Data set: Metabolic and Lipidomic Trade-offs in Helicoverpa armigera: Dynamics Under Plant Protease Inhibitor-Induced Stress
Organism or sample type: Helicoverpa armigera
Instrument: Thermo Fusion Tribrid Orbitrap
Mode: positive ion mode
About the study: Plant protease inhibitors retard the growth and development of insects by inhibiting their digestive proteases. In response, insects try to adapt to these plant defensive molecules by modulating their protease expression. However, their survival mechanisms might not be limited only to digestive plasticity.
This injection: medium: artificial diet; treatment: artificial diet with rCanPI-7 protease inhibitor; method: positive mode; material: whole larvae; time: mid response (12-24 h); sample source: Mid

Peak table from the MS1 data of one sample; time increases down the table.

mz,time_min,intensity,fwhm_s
812.539,4.98,8.9e5,20
562.384,4.98,7.9e5,15
657.432,4.98,6.0e5,15
727.270,4.98,3.3e5,13
830.550,4.98,2.9e5,37
836.537,4.98,2.4e5,20
413.335,4.98,2.2e5,15
575.256,4.98,1.3e5,13
427.387,4.98,9.7e4,15
545.308,4.98,8.8e4,15
852.532,4.98,8.4e4,22
498.898,4.98,7.6e4,63
763.375,4.98,7.3e4,9
669.428,4.98,7.0e4,13
850.516,4.98,6.2e4,20
814.555,5.01,6.5e5,20
495.287,5.01,1.8e5,11
256.262,5.01,1.8e5,15
542.318,5.01,1.5e5,22
450.353,5.01,1.4e5,15
721.532,5.01,1.2e5,20
631.414,5.01,1.2e5,13
642.492,5.01,1.1e5,19
1083.726,5.01,1.0e5,11
1106.735,5.01,9.9e4,19
607.413,5.01,8.9e4,20
770.492,5.01,7.9e4,19
743.515,5.01,7.7e4,13
435.316,5.01,7.1e4,13
537.330,5.01,6.9e4,13
626.459,5.01,6.4e4,11
387.308,5.04,7.5e5,13
483.271,5.04,4.6e5,13
443.274,5.04,3.3e5,13
1062.709,5.04,3.0e5,13
422.345,5.04,3.0e5,15
405.318,5.04,2.0e5,13
828.534,5.04,1.9e5,33
647.354,5.04,1.3e5,15
647.446,5.04,1.3e5,19
445.251,5.04,1.2e5,13
626.497,5.04,8.7e4,17
669.335,5.04,8.7e4,20
698.516,5.04,7.4e4,19
428.388,5.04,6.1e4,17
540.371,5.08,1.1e6,15
584.470,5.08,1.0e6,19
550.383,5.08,1.0e6,15
572.365,5.08,2.9e5,13
288.920,5.08,2.8e5,92
656.469,5.08,2.6e5,19
544.333,5.08,2.5e5,19
692.412,5.08,2.2e5,17
380.313,5.08,1.6e5,11
638.459,5.08,1.3e5,19
424.277,5.08,1.3e5,11
521.341,5.08,1.2e5,78
424.894,5.08,1.0e5,58
651.418,5.08,7.7e4,19
653.433,5.08,7.3e4,15
622.464,5.08,7.2e4,32
1018.683,5.11,5.9e5,15
810.523,5.11,4.3e5,31
631.451,5.11,1.9e5,28
832.505,5.11,1.0e5,22
641.431,5.11,8.6e4,17
643.415,5.11,7.5e4,17
381.167,5.11,7.3e4,24
719.517,5.11,7.0e4,20
627.419,5.11,6.3e4,20
326.303,5.14,6.6e5,15
513.318,5.14,3.4e5,17
558.376,5.14,1.8e5,19
348.285,5.14,1.3e5,15
542.387,5.14,9.5e4,13
484.303,5.14,9.1e4,13
667.412,5.14,7.2e4,19
509.845,5.14,6.8e4,11
974.656,5.17,1.1e6,15
540.444,5.17,8.1e5,19
372.345,5.17,5.8e5,17
661.425,5.17,1.1e5,24
284.329,5.17,9.7e4,137
682.325,5.17,9.7e4,11
1022.714,5.17,6.6e4,9
496.345,5.20,1.4e6,15
482.321,5.20,1.3e6,15
614.337,5.20,3.5e5,11
520.374,5.20,2.3e5,13
504.303,5.20,1.9e5,15
562.324,5.20,1.2e5,11
487.832,5.20,1.0e5,13
328.282,5.20,9.0e4,19
563.262,5.20,6.9e4,15
474.332,5.23,7.4e5,11
617.341,5.23,3.4e5,9
356.350,5.23,1.9e5,15
619.418,5.23,1.8e5,17
465.819,5.23,1.2e5,11
526.285,5.23,1.2e5,19
